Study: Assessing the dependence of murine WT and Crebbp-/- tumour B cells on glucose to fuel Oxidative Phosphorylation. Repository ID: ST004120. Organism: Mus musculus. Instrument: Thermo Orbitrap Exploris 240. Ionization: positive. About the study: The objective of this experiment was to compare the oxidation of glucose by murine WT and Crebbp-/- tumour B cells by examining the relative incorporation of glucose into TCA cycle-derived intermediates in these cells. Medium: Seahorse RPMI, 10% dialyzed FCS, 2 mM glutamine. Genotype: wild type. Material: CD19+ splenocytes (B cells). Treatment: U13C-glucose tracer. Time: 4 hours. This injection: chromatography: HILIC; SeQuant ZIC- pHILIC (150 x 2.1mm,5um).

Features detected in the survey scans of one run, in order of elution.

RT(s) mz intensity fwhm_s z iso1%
503 323.103 4.4e4 6 - -
503 175.133 4.3e4 60 - -
503 551.116 4.1e4 6 - -
504 340.028 4.7e5 8 - -
504 162.076 2.3e5 11 - -
504 339.093 1.4e5 9 - -
504 134.048 7.3e4 8 - -
504 366.025 7.0e4 10 - -
504 401.195 6.8e4 35 - -
504 184.058 4.9e4 5 - -
504 516.255 4.5e4 6 - -
504 226.107 4.4e4 38 - -
504 439.052 4.0e4 5 - -
505 178.009 6.0e5 7 - -
505 156.077 2.6e5 24 - -
505 215.094 2.2e5 17 - -
505 289.052 1.1e5 10 - -
505 244.191 1.0e5 425 - -
505 176.103 8.9e4 9 - -
505 159.076 6.8e4 11 - -
505 172.097 5.0e4 146 - -
505 444.002 4.3e4 6 - -
505 172.153 4.2e4 52 - -
505 201.112 4.0e4 11 - -
505 126.091 4.0e4 41 - -
506 147.092 3.1e5 204 1 12
506 74.024 1.8e5 8 - -
506 212.023 1.6e5 8 - -
506 383.080 1.6e5 20 - -
506 476.014 7.8e4 9 - -
506 289.064 7.3e4 6 - -
506 372.077 6.4e4 9 - -
506 422.089 5.8e4 6 - -
506 294.567 5.3e4 7 - -
506 386.088 5.1e4 6 - -
506 479.076 4.9e4 13 - -
506 135.042 4.2e4 6 - -
506 344.054 4.1e4 5 - -
506 328.015 4.1e4 7 - -
507 116.034 5.3e5 8 - -
